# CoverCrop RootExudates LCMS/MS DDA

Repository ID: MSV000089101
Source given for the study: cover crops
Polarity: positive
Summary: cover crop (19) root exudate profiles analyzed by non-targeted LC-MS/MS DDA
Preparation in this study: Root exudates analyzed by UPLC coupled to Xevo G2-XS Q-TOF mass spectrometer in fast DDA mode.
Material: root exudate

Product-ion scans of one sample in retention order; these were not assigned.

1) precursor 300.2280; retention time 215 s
    100.1128=100
    114.0936=78
    265.2326=31
    195.1511=29
    157.1037=16
    166.1247=16
    125.0593=15
    149.0207=15
    159.0934=14
    117.1408=14
    101.1193=13
    138.1301=12
    182.1198=12
    131.1235=11
    226.1845=11
    242.1402=11
    241.1539=10
    160.0464=9
    224.1415=9
    283.2381=9
    166.1164=8
    143.0673=8
    151.0762=8
    265.1613=8
    182.1051=7
    160.1097=7
    205.0502=6
    172.0800=6
    91.0538=6
    164.1081=6
    266.2090=6
    165.0918=6
    139.1194=5
    265.1442=5
    126.0919=5
    237.1597=5

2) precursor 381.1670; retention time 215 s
    253.1569=100
    361.0939=44
    364.2183=33
    282.0779=28
    317.1505=27
    84.9579=26
    363.1891=26
    136.0745=23
    97.0341=22
    208.1318=22
    251.1169=22
    110.0718=21
    279.0295=21
    98.1045=21
    360.0464=21
    299.1499=20
    322.1259=20
    322.2209=20
    193.0478=18
    213.0189=18
    267.1746=18
    308.0792=18
    219.0052=17
    363.1761=17
    189.0207=16
    321.0677=16
    159.1170=15
    165.8910=15
    205.0735=15
    212.0840=15
    271.0571=14
    285.1832=14
    241.1212=14
    145.0083=13
    83.0847=13
    123.0533=13

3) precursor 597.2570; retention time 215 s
    129.1116=100
    387.2206=85
    438.2516=57
    147.1230=52
    516.1000=49
    137.0855=44
    426.6735=44
    537.4514=43
    432.0518=42
    478.1687=42
    326.0887=40
    476.1251=40
    580.1462=40
    580.2432=40
    72.0855=38
    591.6406=38
    368.0435=37
    419.2010=37
    452.0857=37
    358.1061=33
    363.7450=33
    469.0970=33
    347.0436=32
    404.2083=32
    444.1459=32
    483.1436=32
    323.2570=31
    572.2457=30
    118.0675=29
    225.1630=29
    323.1287=29
    292.1690=28
    535.2134=28
    537.4153=28

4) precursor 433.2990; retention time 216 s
    379.2910=100
    240.1650=90
    244.1025=84
    257.1914=67
    416.0974=62
    347.1791=51
    389.1392=50
    219.0755=47
    197.0276=46
    258.1885=44
    397.3085=43
    239.1803=42
    222.1488=42
    121.0712=41
    179.0756=41
    388.1396=41
    416.2215=40
    417.1023=40
    107.0572=37
    344.2661=37
    361.2863=37
    373.1951=37
    289.2257=34
    262.0846=34
    245.1013=33
    200.1300=32
    281.2099=32
    399.2995=32
    209.1652=31
    203.0499=30
    70.0719=29
    148.0380=29
    210.1493=29
    233.1504=29
    298.2581=28
    415.2452=28

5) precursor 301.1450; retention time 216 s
    114.0919=100
    125.0605=80
    195.1541=31
    131.1206=28
    100.1139=27
    234.1031=23
    182.1207=20
    189.0712=18
    195.1452=17
    115.0925=17
    136.0767=16
    207.1254=14
    223.1474=13
    224.1534=12
    145.9447=11
    203.0429=11
    242.1431=11
    224.1265=11
    215.0436=10
    220.1170=10
    243.1385=10
    72.0798=10
    149.0291=9
    122.0610=9
    178.1246=9
    196.1423=9
    255.0745=9
    183.1175=9
    284.0055=9
    224.0679=8
    112.0741=8
    142.1164=8
    116.1010=8
    143.0764=8
    184.9789=7
    210.1167=7

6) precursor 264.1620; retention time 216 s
    91.0545=100
    110.0600=20
    131.0575=20
    106.0668=19
    83.0907=19
    125.9831=18
    161.1075=17
    219.0645=15
    122.0230=14
    143.0349=14
    135.0437=14
    110.0393=13
    65.0403=13
    105.0342=13
    191.0743=13
    98.0981=13
    123.0520=12
    164.0975=10
    199.1775=10
    119.0859=10
    192.1021=10
    183.0846=10
    222.1472=10
    106.0311=9
    145.0698=9
    147.0801=9
    148.0416=9
    158.0854=9
    201.0676=9
    179.0898=8
    117.0655=8
    142.0119=8
    202.0507=8
    79.0604=8
    99.0458=8
    206.0985=8

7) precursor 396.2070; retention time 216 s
    266.1913=100
    267.1751=78
    187.0956=57
    65.0423=43
    170.0587=41
    207.1151=40
    250.0968=40
    120.0799=38
    167.1308=38
    179.1263=38
    361.2751=38
    228.1638=37
    258.1264=36
    282.0873=36
    186.9474=34
    228.0276=34
    291.1484=34
    239.1550=33
    188.0435=32
    250.1410=32
    285.1601=32
    392.2547=32
    223.1363=31
    169.1361=30
    207.0657=29
    380.2639=29
    177.0954=27
    352.2001=27
    379.3078=26
    178.0503=25
    266.1815=25
    368.1369=25
    379.2069=25
    115.1033=24
    170.0382=24
    194.0415=24

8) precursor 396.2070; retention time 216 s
    136.0799=100
    378.1630=66
    187.1001=56
    343.2490=53
    339.1287=51
    234.1043=49
    114.0964=48
    315.1480=44
    149.0274=42
    81.0400=40
    210.1021=40
    283.0882=40
    379.1508=38
    98.9726=36
    221.1284=36
    342.1622=36
    337.1981=36
    228.0617=32
    269.1150=32
    265.0469=29
    361.0361=29
    180.1288=28
    248.1581=28
    120.0799=27
    213.0488=27
    333.1246=27
    124.0525=26
    166.0240=26
    220.0708=26
    364.1414=26
    285.1014=25
    110.0695=24
    266.1894=24
    330.1414=24
    393.0518=24
    79.0524=23

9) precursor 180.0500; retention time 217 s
    152.0627=100
    153.0695=29
    98.9604=23
    166.0656=18
    178.0668=15
    151.0580=11
    92.0503=9
    127.0524=9
    134.0966=9
    154.0531=8
    137.0602=7
    152.9755=7
    154.0707=6
    140.0553=6
    154.0636=6
    140.0490=6
    166.0774=5
    130.0762=5
    107.0859=5
    111.0572=4
    115.0595=4

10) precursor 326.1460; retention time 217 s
    226.1228=100
    308.1626=38
    308.1728=36
    242.1161=33
    224.1050=28
    309.2217=27
    139.0870=23
    221.1558=23
    167.0834=22
    326.1499=22
    281.1961=18
    226.0641=18
    312.0472=17
    156.0755=15
    96.0457=15
    182.1166=14
    223.1088=14
    312.1374=13
    213.1633=13
    181.0932=12
    210.1495=12
    239.1616=12
    282.0508=12
    183.1514=11
    279.1363=11
    282.2092=11
    131.0892=10
    181.0173=10
    109.0298=9
    114.0929=9
    146.0824=9
    208.1153=9
    211.1014=9
    281.1416=9
    291.0489=9
    165.0686=8

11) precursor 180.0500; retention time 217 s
    152.0634=100
    153.0703=28
    140.0520=19
    166.0639=15
    151.0583=14
    154.0656=13
    128.0506=10
    127.0516=7
    106.0711=5
    105.0714=4
    163.0623=4
    80.0189=4
    98.9643=4
    178.0807=4
    163.0434=4
    178.0643=4
    107.0955=4
    163.0555=4

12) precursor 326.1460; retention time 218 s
    213.1610=100
    238.1228=71
    226.1226=63
    309.2164=61
    132.0480=57
    268.2006=54
    105.0787=52
    308.1605=50
    210.0935=48
    236.1505=47
    195.1123=44
    100.1199=42
    264.1946=42
    208.1146=35
    196.1151=33
    214.1589=32
    121.0403=31
    184.0825=31
    195.0947=31
    281.1755=29
    323.2636=29
    214.9837=28
    228.1890=28
    251.9998=28
    262.1647=27
    166.0849=26
    280.1496=26
    209.1098=26
    153.0679=25
    181.0426=25
    295.1778=25
    176.0006=24
    196.1425=24
    221.1237=24
    290.2130=23
    291.0372=23

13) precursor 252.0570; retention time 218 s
    120.0810=100
    120.0892=28
    146.0613=16
    103.0567=13
    118.0675=12
    121.0844=7
    128.0552=4

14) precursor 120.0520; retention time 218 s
    77.0388=100
    103.0544=71
    91.0536=34
    77.0455=26
    102.0505=11
    103.0636=11
    65.0407=10
    91.0618=10
    93.0713=7
    78.0435=6
    92.0438=6
    92.0585=5
    104.0584=5
    118.0593=5

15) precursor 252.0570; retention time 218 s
    120.0822=100
    118.0646=11
    146.0590=11
    103.0532=8
    128.0506=4

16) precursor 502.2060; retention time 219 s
    292.1609=100
    322.1707=94
    304.1560=89
    341.1839=83
    222.0830=81
    449.2259=69
    221.1481=62
    340.1761=59
    280.1535=58
    250.1604=57
    310.1639=49
    249.0808=47
    250.1411=45
    210.1459=43
    274.1409=40
    232.1316=37
    269.1571=36
    438.1938=34
    116.0887=32
    410.2051=31
    234.1377=31
    283.0904=29
    268.1569=29
    484.2189=28
    310.1744=28
    220.1289=27
    264.1605=26
    340.1911=25
    204.0302=24
    133.0894=23
    470.2040=23
    304.1695=22
    187.1214=22
    220.1393=22
    372.1839=22
    443.1135=22

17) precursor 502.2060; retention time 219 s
    340.1765=100
    322.1669=40
    431.1888=36
    239.1577=32
    267.0846=24
    323.1738=24
    250.1442=22
    310.1588=22
    230.1337=21
    355.2302=21
    280.1723=20
    298.1437=19
    307.1727=19
    484.3157=18
    178.0670=18
    440.2968=18
    341.1760=17
    264.1722=16
    485.2169=16
    251.9762=15
    358.0424=15
    213.0827=14
    238.1459=14
    279.0402=14
    484.2806=14
    468.2460=14
    154.1224=13
    391.0579=12
    286.0583=12
    269.1670=11
    463.2336=11
    354.1981=11
    460.2039=11
    216.0593=10
    339.2407=10
    245.1629=10

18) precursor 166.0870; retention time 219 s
    84.9611=100
    84.9687=16
    103.0677=13
    121.0293=13
    109.0539=11
    110.0135=10
    124.0864=9
    65.0387=7
    109.0750=6
    135.0327=6
    125.0599=6
    149.0728=6
    141.0561=5
    80.0458=5
    109.0332=5
    115.0606=5
    140.0652=5
    79.0535=5
    105.0720=4
    139.0513=4
    106.0359=4
    113.0415=4
    120.0439=4
    82.0511=4
    83.9754=4
    91.0620=4
    82.0612=4
    84.0545=4
    123.0453=4
    72.9382=4

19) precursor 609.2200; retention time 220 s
    592.2891=100
    577.3133=89
    435.2547=62
    177.0703=52
    481.2140=52
    237.1390=51
    437.1034=51
    435.1926=49
    593.2360=46
    577.2833=45
    272.0797=44
    365.0638=44
    190.1237=41
    588.7418=41
    439.2649=37
    231.1109=36
    293.1371=36
    448.1996=36
    317.0743=35
    525.9532=35
    212.1350=34
    375.0849=34
    591.3168=34
    418.1393=33
    503.2361=33
    508.7508=33
    591.2521=33
    183.0641=31
    289.1490=31
    468.2079=31
    473.2262=31
    557.2502=31
    568.3076=31
    592.2609=31
    592.6469=31
    241.1149=30

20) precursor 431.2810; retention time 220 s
    217.1551=100
    135.0796=63
    315.1229=46
    395.2858=46
    313.0679=45
    360.2417=45
    202.1301=43
    263.0989=41
    378.2656=41
    141.0770=40
    196.1377=39
    257.1888=37
    385.0668=36
    174.0919=36
    156.0547=35
    227.1472=35
    173.1707=34
    310.6709=32
    415.1582=32
    263.1345=31
    269.1115=31
    413.1513=31
    396.3015=29
    241.1636=29
    135.0509=28
    414.2682=28
    85.0300=27
    279.0690=27
    201.1211=26
    147.1245=26
    168.1205=25
    115.0930=24
    253.0275=24
    263.0577=24
    296.0436=23
    332.1516=23

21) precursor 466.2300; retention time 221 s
    164.0757=100
    338.2157=84
    352.2209=79
    251.1755=75
    304.1321=70
    414.2372=64
    296.2001=62
    333.6770=57
    114.0944=55
    236.1032=53
    364.1296=47
    258.0459=46
    449.1345=44
    254.0881=42
    265.0782=40
    332.0543=40
    382.1883=40
    192.1412=38
    244.1513=37
    386.2684=36
    404.0812=36
    79.0509=35
    128.1138=34
    245.1873=34
    361.3164=34
    422.1607=34
    196.1704=33
    448.2570=33
    449.2724=33
    273.0924=31
    329.0982=31
    329.1280=31
    385.1091=31
    390.9270=31
    395.2273=31
    396.6861=31

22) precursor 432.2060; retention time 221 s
    379.3027=100
    324.2111=96
    227.1468=87
    217.0814=82
    350.1653=81
    131.0581=75
    397.3088=73
    259.1093=71
    343.2863=71
    273.0924=68
    294.1891=68
    257.0648=62
    253.1299=61
    294.1405=61
    404.2573=61
    329.9367=58
    290.1490=58
    381.0927=56
    171.0758=55
    269.1151=53
    287.1207=52
    279.1813=51
    91.0669=50
    315.1347=50
    81.0382=48
    129.1083=47
    342.2030=47
    343.1803=47
    204.1475=45
    303.1093=45
    325.0846=45
    212.1077=44
    311.1691=42
    204.1095=41
    305.1935=41
    335.2273=41

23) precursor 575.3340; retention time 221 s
    480.3775=100
    462.1582=91
    545.7646=89
    264.2666=75
    558.3465=72
    531.3679=69
    535.2134=69
    296.1894=68
    328.2039=68
    532.3252=68
    534.2014=62
    487.0728=55
    461.2409=54
    559.6697=54
    326.1898=52
    551.0282=52
    359.2253=51
    487.1582=46
    458.2502=45
    510.1223=45
    428.2356=43
    482.0409=43
    113.1125=42
    508.9214=42
    541.1776=42
    226.9982=40
    308.1974=40
    395.2194=40
    468.3020=40
    516.2925=40
    414.1716=38
    510.2957=38
    491.3103=37
    507.7535=37
    540.3958=37
    557.3542=37

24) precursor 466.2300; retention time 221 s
    310.1967=100
    86.1014=88
    241.1591=71
    200.0747=68
    358.6887=66
    309.1981=65
    272.7801=64
    425.1382=64
    405.1674=62
    365.2055=59
    267.1203=56
    310.2123=50
    241.0563=46
    293.1186=46
    282.1506=43
    424.1435=42
    209.0484=41
    143.9863=40
    175.1490=37
    306.1873=36
    407.2130=36
    431.3044=36
    225.1522=34
    322.2287=34
    412.2391=34
    383.9796=32
    388.1598=32
    114.0967=31
    250.0752=31
    277.1197=31
    323.2382=31
    141.1042=30
    159.0784=30
    377.2269=30
    395.6837=30
    199.1086=29

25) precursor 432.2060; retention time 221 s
    351.2203=100
    333.1799=70
    132.1069=66
    112.1160=61
    206.1210=57
    172.1349=56
    177.1120=56
    350.2126=53
    392.0622=53
    432.1998=52
    235.1058=50
    241.1257=49
    259.1003=48
    235.1391=47
    352.2370=44
    214.9650=43
    375.6750=43
    171.1194=42
    100.0741=40
    102.0196=40
    335.0327=40
    397.2988=40
    415.3175=40
    327.1116=38
    219.1500=37
    83.0881=36
    201.0658=36
    397.3192=35
    234.1180=34
    148.1097=33
    391.2243=33
    95.0620=31
    351.1990=30
    209.1539=30
    226.1583=30
    261.1310=30

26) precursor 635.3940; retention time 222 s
    543.7447=100
    487.2345=72
    518.1968=50
    362.1501=43
    539.1743=39
    450.7075=35
    515.1855=33
    422.1304=32
    591.4337=32
    473.9952=31
    466.1736=30
    297.0755=29
    324.1184=29
    491.2854=29
    461.1663=28
    199.0767=27
    512.3166=27
    410.7542=26
    591.1697=26
    607.1995=26
    554.8593=25
    207.1151=25
    522.1125=23
    456.1535=22
    508.2456=22
    542.1508=22
    618.3226=22
    300.1120=21
    352.2251=21
    473.2841=21
    474.2751=21
    524.9083=21
    574.2609=21
    591.2905=21
    605.2477=21
    563.1677=20

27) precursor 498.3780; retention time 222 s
    452.0917=100
    481.1571=99
    439.2584=80
    456.1714=78
    454.2504=74
    365.1923=73
    150.0634=70
    86.0966=68
    110.0628=64
    255.2112=64
    153.0952=61
    210.1785=59
    463.2392=58
    174.1100=55
    435.2075=55
    273.2400=54
    336.2554=54
    377.0557=54
    484.2787=54
    139.0397=50
    112.1176=49
    242.1239=49
    421.1150=49
    394.1984=44
    342.1956=43
    211.1530=41
    355.1940=41
    430.1892=41
    259.2072=40
    245.1846=39
    300.1362=38
    426.1219=38
    337.1433=34
    114.0884=33
    207.0052=33
    238.1387=33

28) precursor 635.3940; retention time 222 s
    565.1593=100
    183.0713=94
    481.2192=85
    282.0491=68
    595.9457=64
    185.1671=62
    507.0997=62
    530.1092=60
    363.0026=58
    448.2025=57
    488.1413=57
    535.3689=57
    579.8759=57
    443.3608=55
    401.1826=53
    554.7172=53
    608.5848=53
    217.1179=51
    303.1400=51
    393.1520=51
    396.1993=51
    401.1231=51
    591.1440=51
    408.2972=49
    459.2744=49
    476.0498=49
    353.0971=47
    420.2278=47
    520.0587=47
    596.7032=47
    303.0913=45
    450.2001=45
    536.2291=45
    566.7516=45
    592.2213=45

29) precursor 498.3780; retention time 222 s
    296.1823=100
    330.1077=88
    147.1241=80
    272.2475=78
    470.3943=78
    468.0898=72
    135.1225=61
    372.1003=56
    382.2232=56
    158.0661=48
    165.0608=48
    145.0968=47
    355.2980=45
    392.1567=45
    205.0415=44
    373.1626=44
    498.3798=43
    128.0708=41
    300.2398=41
    312.2098=41
    357.1331=39
    213.0455=38
    378.2533=38
    255.2024=37
    259.2040=37
    380.1960=37
    385.3196=36
    148.0466=31
    240.0435=31
    482.0665=31
    139.0803=29
    326.1752=29
    98.0966=28
    259.3175=28
    116.0810=27
    437.1518=27

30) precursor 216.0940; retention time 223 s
    199.0313=100
    135.0533=17
    108.0455=16
    170.0634=9
    188.1594=8
    188.0671=8
    116.0566=6
    88.0420=6
    157.0831=5
    134.0759=5
    131.0042=5
    152.0490=5
    117.0426=5
    130.0659=4
    152.0616=4
    126.1015=4
    144.0789=4
    198.1390=4
    120.0798=4
    174.0641=4
    159.0858=4
    130.0734=3
    169.0547=3
    117.0785=3
    83.0861=3
    83.0807=3
    119.0856=3
    169.0680=3
    176.0654=3

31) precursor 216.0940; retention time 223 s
    199.0295=100
    199.0380=91
    88.0400=31
    83.0844=28
    92.9035=20
    154.0646=19
    134.0501=18
    141.0175=18
    170.1180=18
    153.0687=17
    190.0676=16
    171.0602=16
    152.0692=14
    83.0907=14
    170.0587=14
    152.0605=13
    113.9691=13
    111.0507=12
    189.0680=12
    153.0826=10
    190.0583=9
    114.0235=8
    146.0918=8
    122.0623=8
    176.0496=8
    189.0802=8
    113.9910=8
    142.0759=8
    56.0611=7
    158.1189=7
    190.1069=7
    165.0718=7
    171.0780=7
    172.0505=7
    174.0828=7
    82.0634=6

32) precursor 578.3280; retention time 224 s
    133.0867=100
    516.2637=74
    462.1093=68
    115.0877=65
    533.1761=60
    229.1294=59
    192.0716=55
    536.3140=51
    560.2133=50
    417.3353=49
    560.3239=49
    564.2295=49
    269.1242=46
    345.2232=45
    371.2333=45
    411.0749=44
    433.0670=44
    314.0771=42
    487.1283=40
    513.2697=40
    95.0486=38
    428.2021=38
    507.3169=38
    561.2215=38
    113.0596=37
    151.0357=37
    360.0993=37
    367.0749=37
    499.2268=36
    277.1634=35
    375.2061=35
    120.0798=33
    433.1920=33
    279.1485=32
    328.0188=32
    382.2378=32

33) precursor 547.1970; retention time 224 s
    385.1578=100
    386.1929=65
    385.1793=37
    131.1254=35
    386.1663=34
    449.2083=34
    197.0912=33
    116.0757=32
    384.0836=31
    507.2703=31
    115.0910=29
    337.1635=29
    395.1013=28
    190.9977=27
    539.2176=27
    287.0658=26
    434.2426=26
    456.6812=25
    239.2473=24
    386.2292=24
    407.2321=24
    464.1804=24
    273.0617=23
    369.1519=23
    391.2573=23
    350.1015=23
    417.7684=23
    528.9704=23
    438.1376=22
    491.2482=22
    516.1874=22
    169.0607=21
    445.1849=21
    530.3430=21
    538.8823=21
    118.0870=20

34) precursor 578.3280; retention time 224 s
    475.1681=100
    89.0591=72
    423.2813=67
    471.1457=66
    501.1904=62
    416.0940=59
    569.6989=58
    240.1551=57
    298.1492=53
    561.3289=52
    243.1195=51
    86.0980=50
    566.9618=50
    153.0710=48
    507.3015=47
    310.0941=45
    370.0618=45
    133.0894=42
    343.0879=41
    507.3396=40
    148.0657=39
    413.1760=39
    508.2039=39
    555.3879=39
    399.0891=36
    540.9495=36
    242.1040=34
    517.2299=34
    382.0502=33
    240.1739=32
    562.2367=32
    223.1118=31
    324.1181=31
    560.2481=31
    118.0866=30
    263.1520=30

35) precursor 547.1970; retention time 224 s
    385.1681=100
    530.2485=54
    302.0816=42
    443.3028=34
    547.1890=34
    386.1827=32
    223.1246=32
    350.0762=32
    530.1517=29
    306.0899=28
    383.0892=28
    530.1840=26
    530.2776=22
    141.1313=21
    384.8028=21
    452.0397=21
    494.3168=21
    421.1601=21
    112.1171=20
    184.1359=20
    187.0638=20
    215.1401=19
    227.1065=19
    437.1661=19
    515.7413=19
    368.1211=18
    449.2024=18
    465.0564=18
    174.0961=18
    194.0939=18
    197.0617=18
    298.1708=18
    312.2010=18
    355.1955=18
    381.0961=18
    487.1409=18

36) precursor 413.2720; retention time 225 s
    239.0753=100
    377.2752=86
    373.2065=76
    257.0811=53
    395.2778=52
    253.1588=50
    396.1593=50
    360.2573=48
    126.0589=46
    217.0758=45
    261.0738=43
    107.0873=40
    379.0938=39
    176.0710=38
    309.2116=38
    359.2726=38
    113.0602=37
    105.0732=36
    354.1570=36
    360.2456=35
    387.1574=34
    169.0608=32
    226.1531=32
    149.0235=31
    155.1519=31
    199.0237=31
    173.1038=30
    206.1134=30
    215.1102=30
    221.1356=30
    396.1992=30
    167.0375=29
    243.1691=29
    273.1568=29
    335.1040=29
    175.0774=27

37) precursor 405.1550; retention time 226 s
    357.2455=100
    305.1669=76
    231.0914=60
    256.1275=55
    343.1675=54
    306.1688=54
    312.1204=53
    299.1558=50
    132.0327=42
    200.0316=40
    231.0810=40
    347.1701=39
    163.0504=38
    299.1749=38
    201.0923=37
    369.2730=37
    171.0914=35
    387.1810=35
    232.1059=34
    387.0737=34
    196.0866=33
    135.1117=32
    127.0401=31
    167.1200=31
    171.0818=30
    242.0599=29
    248.0736=29
    254.0093=29
    296.0315=29
    353.1725=29
    161.0673=28
    209.0612=28
    278.2489=28
    239.0984=27
    389.2008=27
    113.1111=26

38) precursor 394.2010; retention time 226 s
    294.2179=100
    394.2058=54
    394.1953=22
    112.1155=11
    335.1200=11
    376.1854=10
    223.0666=9
    263.1204=9
    378.1161=9
    110.0741=9
    370.6730=9
    251.1389=8
    353.1365=8
    301.2019=8
    305.1234=8
    349.1530=8
    147.1256=8
    100.0754=7
    304.1530=7
    312.0154=7
    295.2127=7
    207.1153=7
    220.0992=7
    270.9791=7
    96.0483=7
    376.1329=7
    181.1255=6
    321.1646=6
    229.1180=6
    343.1356=6
    172.1411=6
    261.0447=6
    355.1335=6
    292.0995=5
    139.0798=5
    143.1145=5

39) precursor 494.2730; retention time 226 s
    494.2744=100
    289.1493=50
    448.1670=45
    135.0636=42
    380.2696=39
    308.2047=36
    273.1165=34
    458.0791=29
    267.1404=28
    301.0997=28
    379.7343=26
    98.0998=25
    335.2414=25
    251.1164=24
    261.1720=24
    215.0854=23
    442.6630=23
    350.0789=22
    339.0764=21
    395.6530=21
    435.1215=21
    86.1003=20
    355.9867=20
    278.1135=20
    477.2592=19
    277.0101=19
    366.2046=19
    192.1411=18
    237.1094=18
    415.1683=18
    127.0689=18
    379.2714=18
    431.1676=18
    268.0599=17
    282.1564=17
    294.2109=17

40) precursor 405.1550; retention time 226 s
    387.1810=100
    387.2959=46
    351.2780=37
    343.1747=31
    147.1335=29
    389.2227=25
    278.1796=23
    282.0763=21
    387.1973=21
    109.1088=19
    149.0999=19
    327.1065=19
    360.1335=19
    112.1103=19
    191.0791=19
    315.1039=18
    388.2307=18
    164.1116=18
    242.1890=17
    206.1659=16
    145.0732=16
    149.0193=16
    311.6834=15
    343.1990=15
    318.1917=14
    207.0684=14
    388.0918=14
    290.1287=14
    251.1109=13
    244.0562=12
    251.1323=12
    340.1967=12
    255.0946=12
    268.1368=12
    334.2329=12
    304.1301=12
